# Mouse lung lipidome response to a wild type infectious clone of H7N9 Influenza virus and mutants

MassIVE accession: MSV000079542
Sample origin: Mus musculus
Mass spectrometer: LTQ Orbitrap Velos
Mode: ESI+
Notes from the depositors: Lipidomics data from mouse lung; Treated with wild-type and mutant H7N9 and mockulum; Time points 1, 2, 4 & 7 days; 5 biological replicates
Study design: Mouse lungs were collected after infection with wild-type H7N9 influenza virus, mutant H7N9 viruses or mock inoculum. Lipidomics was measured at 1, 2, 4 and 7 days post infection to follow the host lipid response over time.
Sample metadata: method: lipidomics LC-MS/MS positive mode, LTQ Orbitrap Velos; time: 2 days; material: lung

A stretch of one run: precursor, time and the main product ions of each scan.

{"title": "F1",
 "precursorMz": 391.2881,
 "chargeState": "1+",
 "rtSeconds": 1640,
 "x": [373.1643, 279.0900, 260.9690, 166.9267, 148.9457, 113.0218],
 "rel": [102, 999, 229, 200, 832, 315]}

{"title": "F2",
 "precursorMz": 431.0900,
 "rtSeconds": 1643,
 "x": [431.0876, 361.0264, 360.0294, 359.0285, 343.0160, 342.0183, 341.0182, 320.9200, 311.2947, 210.9501, 208.9531, 167.0555, 151.0418, 149.0450, 98.9843],
 "rel": [248, 999, 193, 188, 662, 133, 129, 59, 137, 111, 277, 46, 89, 284, 663]}

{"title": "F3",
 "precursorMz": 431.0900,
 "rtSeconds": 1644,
 "x": [415.0291, 413.3285, 342.9861, 341.9685, 341.0070, 320.8843, 318.9479, 311.2500, 237.1000],
 "rel": [96, 42, 999, 128, 169, 222, 108, 77, 48]}

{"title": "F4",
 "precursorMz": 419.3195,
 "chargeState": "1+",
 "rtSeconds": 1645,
 "x": [419.3190, 403.0029, 402.2563, 401.3144, 377.1925, 374.2731, 363.1924, 361.0836, 360.2304, 359.1369, 356.2390, 345.0861, 293.1567, 275.0485, 265.2336, 148.9418, 127.0172, 85.0689],
 "rel": [200, 78, 118, 482, 64, 71, 64, 44, 55, 103, 87, 50, 481, 999, 159, 133, 567, 145]}

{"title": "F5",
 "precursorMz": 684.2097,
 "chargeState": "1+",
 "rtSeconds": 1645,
 "x": [475.0016, 429.0898, 418.9959, 400.9860, 359.0292, 355.0703, 341.0183, 299.0620, 285.0101, 281.0520, 239.0953, 225.0435, 223.0628, 221.0845, 167.0555, 149.0450],
 "rel": [46, 278, 62, 69, 999, 550, 602, 152, 179, 135, 179, 260, 43, 330, 62, 298]}

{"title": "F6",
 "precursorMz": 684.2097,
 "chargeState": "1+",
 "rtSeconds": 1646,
 "x": [666.5718, 639.4168, 638.5994, 445.0927, 429.0443, 355.0354, 340.9736, 221.0192],
 "rel": [49, 41, 41, 40, 999, 166, 133, 52]}

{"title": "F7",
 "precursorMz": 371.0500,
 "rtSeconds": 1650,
 "x": [354.9959, 354.1147, 352.9929, 329.9295, 328.9404, 326.1862, 311.1452, 294.9208, 259.0804, 241.1257, 195.0003, 146.9744, 128.9401],
 "rel": [494, 40, 305, 49, 999, 41, 73, 95, 431, 144, 237, 130, 116]}

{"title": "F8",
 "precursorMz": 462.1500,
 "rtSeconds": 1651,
 "x": [445.0250, 443.4793, 417.3152, 399.2902],
 "rel": [999, 72, 111, 137]}

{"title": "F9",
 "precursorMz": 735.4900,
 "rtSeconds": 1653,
 "x": [717.4529, 677.5519, 663.9493, 599.3692, 550.6191, 463.0165, 418.9113, 397.4100, 352.9968, 335.2338, 330.8008, 317.3950, 309.0742, 291.3462, 247.2744, 185.0431, 184.0817, 165.1117],
 "rel": [249, 79, 300, 98, 155, 90, 75, 68, 108, 91, 127, 67, 96, 265, 69, 175, 999, 64]}

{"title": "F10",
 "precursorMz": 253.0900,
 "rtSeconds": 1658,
 "x": [236.2391, 235.0607, 217.0913, 210.9669, 207.1962, 196.9545, 195.0381, 192.9199, 179.1507, 177.0547, 169.0707, 151.1371, 59.0755],
 "rel": [60, 999, 192, 865, 100, 45, 602, 113, 53, 61, 51, 44, 257]}

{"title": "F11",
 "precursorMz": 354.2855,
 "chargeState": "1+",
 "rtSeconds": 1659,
 "x": [337.2184, 336.1739, 309.2864, 266.9379, 175.0845, 103.0453],
 "rel": [399, 76, 45, 65, 727, 999]}

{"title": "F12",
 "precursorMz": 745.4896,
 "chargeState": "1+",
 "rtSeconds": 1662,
 "x": [745.4926, 191.1431, 184.0734, 163.1480, 149.0961, 135.0806],
 "rel": [43, 999, 98, 76, 154, 213]}

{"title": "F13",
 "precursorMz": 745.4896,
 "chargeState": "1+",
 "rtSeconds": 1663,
 "x": [727.5090, 700.4149, 647.6302, 644.3864, 643.7412, 588.3420, 532.3131, 531.5691, 508.3535, 452.2809, 410.1572, 191.0537],
 "rel": [116, 999, 52, 753, 126, 268, 214, 53, 79, 42, 244, 533]}

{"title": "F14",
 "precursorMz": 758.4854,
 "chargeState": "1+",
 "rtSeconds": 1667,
 "x": [415.0370, 359.0289, 355.0696, 341.0179, 299.0621, 281.0513, 225.0432, 221.0844, 184.0733, 149.0451],
 "rel": [79, 140, 71, 79, 175, 131, 66, 71, 999, 102]}

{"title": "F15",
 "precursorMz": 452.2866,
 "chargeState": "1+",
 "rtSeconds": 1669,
 "x": [435.2834, 434.3413, 433.4958, 416.4516, 407.1617, 389.1778],
 "rel": [243, 305, 56, 57, 999, 93]}

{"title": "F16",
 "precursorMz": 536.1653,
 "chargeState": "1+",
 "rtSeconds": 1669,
 "x": [415.0366, 359.0287, 344.9763, 341.0182, 326.9654, 299.0618, 281.0513, 239.0945, 223.0633, 221.0842, 167.0554, 149.0449, 147.0654],
 "rel": [435, 149, 232, 96, 57, 999, 757, 46, 104, 118, 111, 552, 41]}

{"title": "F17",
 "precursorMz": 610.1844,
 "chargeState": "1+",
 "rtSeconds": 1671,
 "x": [418.9957, 415.0363, 400.9850, 355.0700, 344.9765, 326.9672, 311.2950, 299.0620, 285.0098, 281.0512, 268.9797, 266.9991, 239.0949, 225.0433, 221.0844, 167.0555, 149.0449],
 "rel": [142, 95, 283, 979, 176, 41, 227, 462, 999, 342, 47, 167, 295, 60, 610, 104, 475]}

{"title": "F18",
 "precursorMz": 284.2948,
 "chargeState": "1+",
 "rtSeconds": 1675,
 "x": [284.2932, 269.1046, 267.9940, 267.0390, 266.2076, 248.2164, 242.2690, 239.0867, 226.0191, 225.0360, 224.0995, 223.0405, 220.2014, 202.9789, 197.0818, 192.9726, 165.8878, 151.0065],
 "rel": [710, 67, 327, 999, 503, 150, 59, 573, 81, 182, 150, 116, 50, 66, 95, 280, 118, 54]}

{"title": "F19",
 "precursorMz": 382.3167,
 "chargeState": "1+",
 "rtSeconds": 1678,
 "x": [365.2231, 364.2765, 340.1769, 337.0815, 326.2516, 325.2469, 323.3995, 322.2205, 308.1736, 175.1569, 103.0880],
 "rel": [107, 395, 62, 276, 50, 62, 45, 90, 62, 495, 999]}

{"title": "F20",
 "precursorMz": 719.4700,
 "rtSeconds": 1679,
 "x": [702.4738, 701.4983, 660.7869, 646.5350, 645.5417, 621.6411, 534.4068, 184.0754],
 "rel": [999, 268, 43, 133, 56, 86, 57, 50]}

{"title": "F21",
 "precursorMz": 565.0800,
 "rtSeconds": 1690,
 "x": [548.4981, 547.5488, 546.4418, 530.6969, 529.4953, 509.2232, 507.3219, 505.3895, 502.6729, 477.2215, 468.2767, 460.1324, 459.0475, 371.0399, 358.1348, 357.1757, 341.3029, 325.3085],
 "rel": [118, 516, 276, 49, 51, 64, 95, 142, 58, 100, 43, 196, 49, 999, 86, 57, 41, 41]}

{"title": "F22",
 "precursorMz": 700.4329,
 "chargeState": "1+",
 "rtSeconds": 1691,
 "x": [697.3492, 683.4395, 682.6041, 665.1469, 655.5272, 637.3591, 625.4007, 620.0627, 619.3047, 615.3447, 614.3691, 602.4309, 559.5056, 515.6227, 510.4953, 482.2877, 329.2410, 199.0928],
 "rel": [87, 361, 999, 91, 179, 249, 97, 125, 103, 89, 79, 214, 134, 92, 85, 107, 109, 100]}

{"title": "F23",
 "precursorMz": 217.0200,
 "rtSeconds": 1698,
 "x": [199.1573, 185.1538, 176.0171, 175.1423, 173.0166, 163.1913, 161.1164, 157.1494, 155.0096, 135.0977, 129.0512, 121.0896, 119.1386, 115.0486],
 "rel": [567, 140, 999, 56, 661, 48, 50, 495, 499, 82, 100, 43, 47, 73]}

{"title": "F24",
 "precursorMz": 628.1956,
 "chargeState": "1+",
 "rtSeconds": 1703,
 "x": [611.5712, 610.5540, 609.3621, 593.1411, 592.3002, 583.4290, 565.4923, 547.4556, 445.1367, 415.3064, 389.0689, 371.0797, 355.0398, 342.3028, 341.2457, 269.1637, 222.9307, 206.9513],
 "rel": [106, 327, 42, 380, 71, 47, 50, 45, 434, 46, 67, 999, 180, 231, 724, 40, 402, 113]}

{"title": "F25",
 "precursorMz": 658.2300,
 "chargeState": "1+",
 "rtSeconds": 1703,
 "x": [595.0715, 447.1058, 446.1018, 445.1066, 373.0628, 372.0604, 371.0696, 357.0299, 356.0668, 355.0533, 299.1412, 297.0994, 224.9568, 223.9867, 222.9929, 208.9626, 206.9496],
 "rel": [361, 495, 133, 140, 999, 438, 558, 357, 139, 175, 44, 41, 133, 103, 246, 53, 80]}

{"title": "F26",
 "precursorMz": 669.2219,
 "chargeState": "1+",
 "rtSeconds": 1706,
 "x": [652.5059, 651.5687, 650.6936, 633.3974, 613.4117, 609.3236, 606.4835, 597.9131, 584.2216, 571.5286, 549.5057, 539.3867, 535.0102, 484.4523, 483.4915, 352.6559, 309.1480, 291.2550],
 "rel": [278, 703, 460, 217, 204, 471, 286, 411, 221, 858, 234, 280, 999, 576, 284, 327, 247, 194]}

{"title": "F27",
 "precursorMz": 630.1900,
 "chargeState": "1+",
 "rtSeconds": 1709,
 "x": [613.0809, 611.7524, 595.1138, 447.1119, 446.0840, 445.1164, 373.1609, 372.0600, 371.0721, 357.0932, 356.1371, 355.0731, 241.0980, 224.9874, 224.0132, 223.0574, 207.9524, 206.9251],
 "rel": [182, 80, 661, 532, 97, 179, 999, 272, 569, 166, 140, 92, 59, 169, 119, 349, 50, 102]}

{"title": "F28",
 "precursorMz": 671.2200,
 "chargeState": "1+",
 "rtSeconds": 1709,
 "x": [654.4671, 653.5359, 610.9599, 573.5284, 564.6061, 548.5634, 524.2578, 513.4464, 488.1026, 483.3350, 464.3551, 448.9641, 446.1867, 439.2873, 383.4324, 371.1935, 356.3646, 353.6793],
 "rel": [707, 999, 350, 893, 435, 360, 307, 298, 284, 262, 240, 946, 324, 287, 239, 271, 418, 289]}

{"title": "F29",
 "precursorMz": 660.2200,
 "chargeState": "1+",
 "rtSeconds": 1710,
 "x": [597.0302, 449.1167, 448.1932, 447.1512, 446.4678, 375.1501, 374.1054, 373.1004, 372.1159, 371.1113, 359.1335, 358.0585, 357.1487, 356.0299, 225.0092, 223.9971, 223.0331, 209.0354],
 "rel": [468, 396, 213, 223, 76, 702, 498, 999, 265, 196, 215, 169, 383, 102, 247, 133, 174, 84]}

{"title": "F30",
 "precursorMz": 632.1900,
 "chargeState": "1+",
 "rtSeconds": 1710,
 "x": [615.3263, 614.4354, 597.2350, 596.1383, 448.1891, 447.3009, 392.3497, 375.1150, 374.2524, 373.1642, 372.0878, 371.1640, 359.1061, 357.1518, 225.2228, 224.1061, 223.1053, 209.1008],
 "rel": [202, 673, 999, 151, 215, 186, 122, 498, 257, 722, 203, 166, 141, 121, 250, 171, 197, 110]}

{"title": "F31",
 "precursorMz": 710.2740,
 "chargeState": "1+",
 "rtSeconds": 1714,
 "x": [693.4578, 692.5660, 691.9645, 674.3097, 665.4811, 652.0813, 650.5570, 647.4243, 629.6217, 625.2455, 615.2276, 612.4907, 587.6370, 532.3207, 525.4103, 445.1105, 371.1071, 222.9866],
 "rel": [492, 999, 255, 354, 439, 191, 518, 295, 179, 236, 189, 277, 206, 183, 520, 176, 928, 201]}

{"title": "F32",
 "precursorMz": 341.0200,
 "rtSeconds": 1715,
 "x": [325.9663, 324.9721, 324.2231, 323.2951, 322.3694, 299.2700, 295.2356, 285.2428, 283.0531, 281.2289, 267.1904, 151.1280, 137.0866, 123.0906, 111.0630, 109.0235, 95.0420, 81.0675],
 "rel": [268, 584, 80, 446, 233, 130, 106, 999, 74, 230, 902, 192, 189, 277, 217, 343, 277, 235]}

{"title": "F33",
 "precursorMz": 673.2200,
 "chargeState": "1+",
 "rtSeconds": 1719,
 "x": [657.2801, 656.3854, 655.5347, 654.8551, 643.4834, 638.5342, 637.5503, 615.2245, 613.5082, 596.3700, 591.0510, 575.5758, 574.4778, 557.3513, 543.1988, 459.3286, 450.9858, 382.3365],
 "rel": [105, 418, 999, 374, 105, 184, 226, 171, 282, 218, 115, 290, 160, 118, 161, 120, 107, 115]}

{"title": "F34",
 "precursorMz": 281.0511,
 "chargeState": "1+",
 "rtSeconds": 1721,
 "x": [264.1542, 263.1404, 245.1776, 238.1394, 235.2907, 223.1467, 221.1832, 165.1295, 137.0637, 105.0451],
 "rel": [63, 999, 165, 51, 66, 119, 77, 54, 64, 42]}

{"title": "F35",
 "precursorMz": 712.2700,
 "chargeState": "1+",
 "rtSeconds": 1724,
 "x": [694.4022, 686.2454, 676.4552, 667.4817, 654.4376, 652.3347, 649.5540, 638.4441, 631.4314, 625.3334, 614.5172, 600.9868, 598.1854, 595.3126, 585.5953, 571.5086, 527.3060, 439.2760],
 "rel": [999, 224, 213, 240, 267, 288, 487, 218, 372, 165, 359, 266, 187, 167, 196, 154, 171, 152]}

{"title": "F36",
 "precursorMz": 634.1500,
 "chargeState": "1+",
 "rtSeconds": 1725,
 "x": [634.5667, 634.1516, 633.2540, 633.1498, 632.9713, 632.9307, 632.7387],
 "rel": [8, 970, 10, 999, 6, 10, 8]}

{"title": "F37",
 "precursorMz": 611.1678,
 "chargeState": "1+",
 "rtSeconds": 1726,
 "x": [419.9954, 416.0378, 401.9843, 400.9847, 356.0708, 355.0703, 344.9778, 300.0627, 299.0624, 286.0099, 285.0101, 282.0520, 281.0512, 240.0963, 239.0953, 222.0849, 221.0846, 149.0449],
 "rel": [57, 118, 85, 77, 999, 693, 47, 127, 184, 170, 271, 87, 129, 72, 144, 170, 272, 242]}

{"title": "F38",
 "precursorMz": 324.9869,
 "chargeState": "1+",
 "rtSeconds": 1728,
 "x": [308.2434, 307.2146, 306.1716, 293.1866, 289.2188, 283.0500, 280.1628, 279.2703, 267.1362, 265.3146, 264.1943, 259.2697, 255.1595, 236.9716, 211.0945, 209.1357, 165.1715, 123.0549],
 "rel": [68, 999, 130, 120, 218, 130, 55, 165, 144, 125, 74, 52, 53, 128, 54, 48, 59, 67]}

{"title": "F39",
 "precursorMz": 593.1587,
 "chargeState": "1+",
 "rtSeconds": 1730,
 "x": [585.9302, 577.4589, 576.4698, 575.5088, 574.6700, 563.2674, 558.4151, 557.5587, 549.1294, 547.5153, 535.4575, 533.3796, 530.4625, 519.3623, 517.4962, 399.2654, 355.0770, 195.0470],
 "rel": [213, 163, 356, 507, 300, 114, 117, 169, 114, 130, 134, 288, 102, 201, 106, 103, 999, 193]}

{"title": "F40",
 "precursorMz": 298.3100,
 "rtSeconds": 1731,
 "x": [282.0590, 281.2378, 280.1733, 270.1265, 263.2267, 262.2114, 253.1129, 245.2374, 240.1467, 239.2986, 238.1057, 237.1277, 227.2021, 155.1172],
 "rel": [608, 428, 999, 68, 155, 141, 793, 72, 54, 157, 76, 49, 45, 52]}

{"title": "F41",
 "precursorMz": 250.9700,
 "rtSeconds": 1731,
 "x": [250.9684, 241.9883, 240.9478, 233.1902, 233.0369, 204.1386, 153.0699, 123.0808, 98.9846],
 "rel": [999, 26, 39, 23, 24, 20, 30, 23, 21]}

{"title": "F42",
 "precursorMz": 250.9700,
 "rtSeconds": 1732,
 "x": [236.1851, 234.1898, 233.1902, 209.9856, 209.2227, 207.1682, 193.1325, 191.2199, 181.0840, 175.1231, 173.1837, 149.1895, 133.0830, 123.0974, 121.0465, 117.0842, 109.0507, 99.0752],
 "rel": [51, 73, 999, 63, 200, 47, 174, 308, 47, 409, 102, 91, 62, 91, 54, 204, 67, 62]}

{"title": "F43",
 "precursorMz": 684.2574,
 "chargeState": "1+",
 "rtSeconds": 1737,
 "x": [475.0033, 429.0892, 418.9956, 400.9851, 359.0289, 355.0700, 341.0182, 299.0619, 285.0098, 281.0513, 239.0947, 225.0428, 223.0637, 221.0843, 167.0551, 149.0450],
 "rel": [65, 370, 45, 174, 999, 554, 648, 194, 220, 137, 160, 270, 60, 365, 60, 279]}

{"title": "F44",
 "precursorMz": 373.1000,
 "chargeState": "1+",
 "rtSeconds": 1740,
 "x": [357.0695, 301.0595, 287.0070, 286.0110, 285.0100, 283.2634, 283.0492, 270.9755, 268.9966, 149.0452, 116.9680],
 "rel": [88, 110, 999, 137, 227, 101, 98, 72, 169, 52, 47]}

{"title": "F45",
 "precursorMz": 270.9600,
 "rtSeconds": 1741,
 "x": [195.2143, 159.1578, 158.1540],
 "rel": [77, 160, 999]}

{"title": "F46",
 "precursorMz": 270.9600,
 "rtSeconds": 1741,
 "x": [254.2032, 253.1932, 252.2909, 239.3002, 235.2128, 229.0995, 227.0066, 225.2247, 213.1227, 211.0532, 197.2254, 185.1768, 183.1133, 159.1307, 158.1664, 155.1717, 137.0147, 71.0944],
 "rel": [97, 999, 101, 94, 184, 530, 147, 121, 227, 332, 177, 125, 148, 406, 341, 106, 162, 174]}

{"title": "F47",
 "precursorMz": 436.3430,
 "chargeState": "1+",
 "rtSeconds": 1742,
 "x": [418.3564, 253.0381, 223.0970, 212.9498, 210.9522, 174.8077, 149.0235, 124.0665, 100.1124, 98.9845],
 "rel": [64, 60, 57, 62, 93, 55, 261, 59, 999, 527]}

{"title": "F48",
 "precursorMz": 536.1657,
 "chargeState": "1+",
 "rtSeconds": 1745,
 "x": [415.0373, 359.0292, 344.9768, 341.0185, 326.9663, 299.0623, 281.0516, 239.0952, 225.0431, 223.0636, 221.0845, 167.0556, 149.0451],
 "rel": [397, 151, 249, 107, 69, 999, 764, 54, 45, 98, 112, 125, 598]}

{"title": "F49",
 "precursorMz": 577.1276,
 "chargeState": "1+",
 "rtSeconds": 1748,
 "x": [560.4948, 559.4510, 558.5105, 543.5270, 519.3934, 517.4863, 516.7668, 515.6539, 489.1599, 461.1706, 457.3573, 445.3092, 417.2713, 415.1458, 355.1193, 265.1714, 239.2460, 221.1690],
 "rel": [235, 999, 229, 92, 221, 251, 93, 102, 117, 144, 88, 90, 128, 92, 216, 239, 148, 113]}

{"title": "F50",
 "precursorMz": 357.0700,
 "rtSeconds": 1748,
 "x": [357.0680, 287.0070, 286.0100, 285.0099, 268.9962],
 "rel": [837, 999, 146, 250, 156]}

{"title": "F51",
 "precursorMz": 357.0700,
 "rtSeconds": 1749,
 "x": [340.6732, 339.1754, 312.1951, 311.3022, 297.0968, 269.0085, 268.0273, 267.0080, 245.1594, 227.1194, 132.9723, 115.0070, 113.1273],
 "rel": [191, 189, 112, 53, 41, 999, 125, 146, 425, 51, 127, 241, 44]}

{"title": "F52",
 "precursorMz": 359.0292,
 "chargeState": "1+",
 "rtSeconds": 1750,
 "x": [342.1291, 341.2215, 317.0346, 316.3604, 314.0661, 299.1889, 296.1606, 271.0532, 255.1447, 253.2016, 247.1676, 137.0919, 122.9971],
 "rel": [203, 999, 42, 91, 308, 100, 139, 82, 51, 41, 98, 42, 76]}

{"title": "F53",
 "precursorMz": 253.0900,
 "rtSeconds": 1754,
 "x": [235.1733, 225.1389, 217.2376, 211.0165, 208.8866, 207.2466, 197.1554, 194.9724, 193.0176, 168.9493, 151.1003, 147.0266, 137.1478, 100.1197, 59.0716],
 "rel": [999, 62, 153, 739, 46, 182, 56, 712, 257, 80, 55, 44, 56, 49, 319]}

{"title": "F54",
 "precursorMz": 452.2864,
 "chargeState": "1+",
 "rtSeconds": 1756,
 "x": [435.3753, 434.3566, 433.6825, 416.3846, 407.3456, 406.6587, 392.3701, 389.2885, 150.9713],
 "rel": [307, 394, 78, 97, 999, 91, 58, 125, 117]}

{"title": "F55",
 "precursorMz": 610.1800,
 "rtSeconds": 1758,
 "x": [415.0369, 400.9851, 355.0702, 299.0621, 285.0099, 281.0515, 239.0951, 221.0845, 149.0450],
 "rel": [98, 80, 999, 148, 140, 111, 105, 205, 94]}

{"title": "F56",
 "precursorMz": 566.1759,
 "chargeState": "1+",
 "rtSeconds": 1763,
 "x": [549.3555, 548.3962, 547.6512, 522.9437, 521.1378, 519.9540, 508.4532, 503.1148, 485.5287, 461.1680, 372.1435, 298.9353, 297.0958, 281.0744, 223.0229],
 "rel": [66, 271, 59, 44, 999, 63, 62, 190, 45, 120, 103, 227, 165, 221, 179]}

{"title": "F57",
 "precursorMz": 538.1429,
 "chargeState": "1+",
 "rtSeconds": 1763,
 "x": [417.0351, 416.0354, 415.0377, 361.0261, 346.9743, 344.9751, 301.0591, 300.0625, 299.0620, 283.0486, 282.0517, 281.0516, 223.0648, 184.0729, 167.0554, 151.0417, 150.0439, 149.0450],
 "rel": [842, 130, 143, 175, 292, 102, 999, 431, 886, 770, 296, 744, 126, 133, 198, 240, 116, 919]}

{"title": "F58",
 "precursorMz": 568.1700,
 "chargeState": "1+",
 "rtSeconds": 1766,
 "x": [551.5256, 550.4862, 549.5917, 523.3735, 522.5736, 510.4510, 508.5906, 505.5886, 487.4514, 481.4171, 469.5112, 463.3181, 301.1015, 299.2055, 298.1239, 281.1427, 225.1493, 223.2521],
 "rel": [270, 418, 114, 999, 207, 108, 160, 452, 228, 126, 88, 112, 104, 189, 103, 92, 89, 101]}

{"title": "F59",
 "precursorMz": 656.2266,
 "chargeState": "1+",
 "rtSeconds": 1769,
 "x": [593.1212, 445.0991, 429.1297, 389.0735, 371.0931, 355.0626, 297.0210, 223.0272, 207.1057],
 "rel": [213, 336, 41, 40, 999, 367, 52, 245, 87]}

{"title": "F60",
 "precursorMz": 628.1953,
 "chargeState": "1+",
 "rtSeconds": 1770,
 "x": [611.5380, 610.6729, 609.4352, 593.2196, 592.5566, 582.6479, 570.2015, 565.1899, 547.4822, 445.1763, 433.1985, 429.2790, 371.1036, 355.2054, 341.3117, 269.3103, 223.0144, 207.0586],
 "rel": [75, 369, 89, 298, 72, 102, 79, 123, 114, 282, 90, 72, 832, 169, 999, 73, 271, 83]}

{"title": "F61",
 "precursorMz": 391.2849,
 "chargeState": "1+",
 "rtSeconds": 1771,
 "x": [373.3500, 289.0533, 279.1174, 261.0146, 251.1515, 247.0942, 233.0906, 166.9724, 148.9661, 141.0408, 113.0864, 85.0945, 71.0962],
 "rel": [52, 175, 891, 459, 58, 41, 368, 204, 999, 155, 446, 137, 182]}

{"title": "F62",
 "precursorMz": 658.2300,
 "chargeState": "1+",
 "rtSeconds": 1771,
 "x": [641.5210, 640.4712, 595.1900, 447.1646, 446.3010, 445.1125, 391.1159, 373.6841, 373.0739, 372.1406, 371.1247, 357.0563, 356.1223, 355.1334, 225.0723, 224.0368, 223.0217, 207.0464],
 "rel": [83, 92, 417, 552, 96, 143, 49, 46, 999, 399, 470, 350, 109, 170, 137, 102, 225, 71]}

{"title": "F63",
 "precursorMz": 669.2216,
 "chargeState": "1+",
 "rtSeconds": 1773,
 "x": [659.9513, 652.5073, 651.6411, 624.5125, 613.1539, 611.4139, 609.3781, 606.7173, 593.5294, 587.6494, 575.4286, 571.5601, 548.3380, 534.9431, 484.5916, 437.4930, 323.1644, 195.0608],
 "rel": [132, 210, 443, 224, 271, 268, 270, 302, 199, 145, 152, 999, 129, 571, 250, 189, 124, 135]}

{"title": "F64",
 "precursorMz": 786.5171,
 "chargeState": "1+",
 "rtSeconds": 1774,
 "x": [769.5903, 768.6573, 750.6925, 743.5640, 727.5463, 688.6708, 645.5952, 614.5468, 601.5609, 532.4207, 207.9445, 183.9949],
 "rel": [59, 393, 52, 46, 58, 54, 192, 66, 999, 40, 47, 168]}

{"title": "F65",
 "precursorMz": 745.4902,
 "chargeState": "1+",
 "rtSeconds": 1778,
 "x": [728.4808, 727.6995, 672.2850, 560.3903, 219.1366, 203.1297],
 "rel": [363, 188, 107, 42, 999, 45]}

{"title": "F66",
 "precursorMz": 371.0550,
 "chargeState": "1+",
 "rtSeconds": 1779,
 "x": [355.0774, 352.9885, 328.9855, 326.2365, 325.2393, 311.1494, 294.9439, 268.8901, 259.1137, 241.1338, 194.9933, 147.0428, 128.9311],
 "rel": [869, 275, 999, 42, 41, 147, 128, 65, 388, 124, 217, 92, 121]}

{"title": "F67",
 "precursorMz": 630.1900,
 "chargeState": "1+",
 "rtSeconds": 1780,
 "x": [613.4883, 612.4420, 611.5885, 595.3187, 594.5780, 573.3367, 570.5085, 567.4821, 566.7498, 531.4384, 373.1338, 372.0730, 371.1295, 345.3108, 343.3689, 342.3436, 267.3087, 223.0963],
 "rel": [459, 999, 315, 271, 174, 310, 278, 292, 174, 175, 435, 197, 235, 317, 301, 334, 177, 212]}

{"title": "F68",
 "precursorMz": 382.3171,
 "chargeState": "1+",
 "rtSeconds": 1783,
 "x": [365.3716, 364.3211, 347.0158, 341.1849, 338.0220, 337.1004, 324.1230, 323.2768, 322.2538, 319.2037, 175.0994, 103.0575],
 "rel": [135, 443, 82, 85, 42, 354, 60, 175, 59, 45, 508, 999]}

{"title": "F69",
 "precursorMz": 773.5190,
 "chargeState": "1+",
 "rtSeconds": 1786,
 "x": [756.6302, 755.5546, 738.9506, 737.6719, 728.4521, 722.6838, 715.9355, 715.0802, 713.8091, 710.5278, 675.6809, 632.5492, 631.7253, 630.7784, 588.4930, 489.2541, 219.0850, 184.1515],
 "rel": [378, 999, 87, 131, 173, 85, 121, 248, 97, 90, 211, 244, 100, 87, 189, 134, 291, 161]}

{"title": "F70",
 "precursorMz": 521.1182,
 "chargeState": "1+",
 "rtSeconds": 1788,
 "x": [505.1503, 504.1815, 503.4045, 502.4816, 485.4715, 476.4161, 475.4785, 463.5034, 461.4655, 460.4965, 458.2611, 339.1580, 327.1898, 299.1108, 297.1362, 281.0823, 223.1285, 195.0415],
 "rel": [110, 112, 999, 499, 121, 223, 239, 156, 338, 94, 182, 91, 114, 102, 178, 319, 137, 129]}

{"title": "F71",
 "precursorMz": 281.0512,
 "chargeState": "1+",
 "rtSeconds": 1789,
 "x": [264.3114, 263.1680, 245.2553, 239.1092, 235.1468, 225.2243, 222.8658, 221.0585, 207.1751, 175.1477, 149.0614, 137.1521],
 "rel": [107, 999, 164, 46, 49, 44, 133, 189, 55, 44, 49, 49]}

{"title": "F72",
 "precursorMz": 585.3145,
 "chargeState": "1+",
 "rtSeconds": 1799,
 "x": [568.4088, 567.2787, 549.2710, 541.2434, 540.4330, 527.3284, 522.4570, 504.5045, 499.2607, 467.3142, 465.0660, 454.3692, 413.3292, 393.2401, 372.1259, 325.1880, 301.0698, 194.9313],
 "rel": [402, 775, 180, 145, 252, 304, 322, 114, 92, 83, 113, 107, 105, 99, 85, 92, 140, 999]}

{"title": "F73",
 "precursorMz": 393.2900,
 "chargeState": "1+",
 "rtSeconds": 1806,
 "x": [375.2409, 335.2846, 333.1962, 281.1377, 280.1368, 279.1054, 263.1972, 262.2167, 239.2083, 169.0385, 168.0487, 167.0325, 154.9711, 150.9670, 149.9746, 148.9593, 114.0866, 113.0812],
 "rel": [313, 77, 75, 999, 673, 178, 181, 185, 49, 92, 147, 86, 219, 435, 644, 705, 219, 338]}

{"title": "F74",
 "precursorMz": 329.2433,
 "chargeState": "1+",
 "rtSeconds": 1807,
 "x": [312.1550, 311.1423, 293.2053, 284.2655, 269.2458, 268.2917, 255.1661, 254.0732, 252.9585, 252.0403, 250.9989, 183.1290, 177.0059, 174.9914, 137.0393],
 "rel": [52, 334, 45, 99, 66, 172, 132, 42, 999, 40, 508, 57, 61, 141, 42]}
